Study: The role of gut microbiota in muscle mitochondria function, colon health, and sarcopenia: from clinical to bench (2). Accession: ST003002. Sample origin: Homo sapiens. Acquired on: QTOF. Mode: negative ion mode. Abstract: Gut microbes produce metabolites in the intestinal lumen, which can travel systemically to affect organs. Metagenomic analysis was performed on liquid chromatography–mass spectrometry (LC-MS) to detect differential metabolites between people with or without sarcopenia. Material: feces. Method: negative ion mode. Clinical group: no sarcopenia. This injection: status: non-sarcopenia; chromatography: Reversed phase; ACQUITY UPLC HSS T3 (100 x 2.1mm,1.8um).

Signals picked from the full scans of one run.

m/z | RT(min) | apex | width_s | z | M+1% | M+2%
241.216 | 8.15 | 5.5e2 | 3 | - | - | -
378.249 | 8.15 | 3.6e2 | 2 | - | - | -
537.325 | 8.15 | 3.0e2 | 9 | - | - | -
211.000 | 8.16 | 3.3e2 | 8 | - | - | -
493.291 | 8.16 | 2.9e2 | 8 | - | - | -
194.956 | 8.17 | 2.4e2 | 5 | - | - | -
183.175 | 8.19 | 5.3e2 | 9 | - | - | -
485.326 | 8.19 | 5.2e2 | 2 | - | - | -
211.947 | 8.19 | 3.7e2 | 4 | - | - | -
245.895 | 8.20 | 8.5e2 | 44 | - | - | -
524.309 | 8.20 | 3.5e2 | 7 | - | - | -
241.180 | 8.21 | 6.5e2 | 35 | - | - | -
457.330 | 8.21 | 6.2e2 | 4 | - | - | -
244.199 | 8.21 | 4.6e2 | 7 | - | - | -
243.791 | 8.21 | 4.1e2 | 9 | - | - | -
514.337 | 8.21 | 3.6e2 | 2 | - | - | -
210.950 | 8.21 | 2.9e2 | 5 | - | - | -
249.185 | 8.23 | 5.1e2 | 2 | - | - | -
119.947 | 8.23 | 3.3e2 | 5 | - | - | -
199.170 | 8.24 | 4.2e2 | 8 | - | - | -
359.222 | 8.24 | 3.9e2 | 2 | - | - | -
313.238 | 8.24 | 3.5e2 | 4 | - | - | -
285.207 | 8.25 | 3.8e2 | 4 | - | - | -
160.936 | 8.25 | 2.8e2 | 9 | - | - | -
473.287 | 8.25 | 6.5e2 | 4 | - | - | -
576.188 | 8.26 | 6.4e2 | 2 | - | - | -
531.201 | 8.26 | 4.4e2 | 4 | - | - | -
487.271 | 8.26 | 3.6e2 | 5 | - | - | -
449.243 | 8.27 | 1.2e3 | 5 | 1 | 37 | 35
493.313 | 8.27 | 3.7e2 | 6 | - | - | -
467.298 | 8.27 | 2.6e2 | 3 | - | - | -
552.125 | 8.28 | 1.2e3 | 5 | - | - | -
170.888 | 8.28 | 7.3e2 | 4 | - | - | -
516.148 | 8.28 | 6.0e2 | 4 | - | - | -
523.362 | 8.28 | 4.4e2 | 40 | - | - | -
556.120 | 8.28 | 4.0e2 | 3 | - | - | -
101.925 | 8.28 | 3.3e2 | 5 | - | - | -
770.862 | 8.28 | 2.7e2 | 7 | - | - | -
425.289 | 8.28 | 2.7e2 | 5 | - | - | -
94.981 | 8.28 | 2.4e2 | 3 | - | - | -
216.880 | 8.29 | 9.4e2 | 5 | - | - | -
218.876 | 8.29 | 6.7e2 | 5 | - | - | -
575.190 | 8.29 | 4.2e2 | 2 | - | - | -
573.195 | 8.30 | 8.8e2 | 4 | - | - | -
821.531 | 8.30 | 5.2e2 | 2 | - | - | -
216.854 | 8.30 | 4.2e2 | 3 | - | - | -
567.297 | 8.30 | 4.2e2 | 5 | - | - | -
497.345 | 8.30 | 3.7e2 | 6 | - | - | -
539.244 | 8.30 | 3.5e2 | 2 | - | - | -
500.912 | 8.30 | 2.5e2 | 9 | - | - | -
554.122 | 8.30 | 1.0e3 | 5 | - | - | -
172.884 | 8.30 | 5.0e2 | 17 | - | - | -
143.869 | 8.30 | 3.8e2 | 5 | - | - | -
549.318 | 8.30 | 2.9e2 | 3 | - | - | -
493.293 | 8.31 | 5.1e2 | 6 | - | - | -
579.329 | 8.31 | 3.7e2 | 4 | - | - | -
505.275 | 8.31 | 3.2e2 | 3 | - | - | -
850.611 | 8.32 | 5.6e2 | 3 | - | - | -
477.320 | 8.32 | 3.9e2 | 18 | - | - | -
490.196 | 8.33 | 8.4e2 | 2 | - | - | -
515.303 | 8.34 | 3.0e2 | 4 | - | - | -
534.266 | 8.35 | 8.3e2 | 4 | - | - | -
475.312 | 8.35 | 5.1e2 | 4 | - | - | -
597.176 | 8.35 | 4.2e2 | 3 | - | - | -
521.346 | 8.35 | 3.4e2 | 10 | - | - | -
522.317 | 8.35 | 1.1e3 | 4 | - | - | -
895.660 | 8.35 | 8.8e2 | 3 | - | - | -
171.139 | 8.35 | 8.2e2 | 3 | - | - | -
896.664 | 8.35 | 8.2e2 | 3 | 1 | 51 | -
535.267 | 8.35 | 5.9e2 | 4 | - | - | -
495.299 | 8.35 | 4.6e2 | 3 | - | - | -
535.306 | 8.35 | 4.6e2 | 4 | - | - | -
599.175 | 8.35 | 3.9e2 | 3 | - | - | -
634.888 | 8.35 | 2.6e2 | 7 | - | - | -
435.329 | 8.36 | 1.0e3 | 4 | - | - | -
534.302 | 8.36 | 6.9e2 | 4 | - | - | -
315.253 | 8.36 | 6.4e2 | 2 | - | - | -
494.294 | 8.36 | 5.5e2 | 5 | - | - | -
498.326 | 8.36 | 4.9e2 | 3 | - | - | -
496.294 | 8.36 | 2.8e2 | 3 | - | - | -
518.338 | 8.37 | 4.3e2 | 2 | - | - | -
576.253 | 8.37 | 3.8e2 | 3 | - | - | -
422.266 | 8.38 | 4.0e2 | 5 | - | - | -
60.988 | 8.38 | 3.6e2 | 9 | - | - | -
499.916 | 8.39 | 4.3e2 | 14 | - | - | -
211.000 | 8.39 | 3.3e2 | 11 | - | - | -
201.802 | 8.40 | 4.2e2 | 54 | - | - | -
164.836 | 8.42 | 5.6e2 | 48 | - | - | -
542.367 | 8.42 | 4.1e2 | 13 | - | - | -
219.845 | 8.44 | 4.3e2 | 6 | - | - | -
243.791 | 8.44 | 2.5e2 | 3 | - | - | -
309.206 | 8.45 | 8.9e2 | 3 | - | - | -
222.952 | 8.45 | 8.0e2 | 38 | - | - | -
59.015 | 8.45 | 7.1e2 | 15 | - | - | -
507.319 | 8.45 | 5.1e2 | 6 | - | - | -
119.947 | 8.45 | 2.7e2 | 3 | - | - | -
383.327 | 8.46 | 3.1e2 | 3 | - | - | -
473.287 | 8.46 | 2.7e2 | 5 | - | - | -
422.267 | 8.47 | 3.9e2 | 2 | - | - | -
284.931 | 8.47 | 3.1e2 | 17 | - | - | -
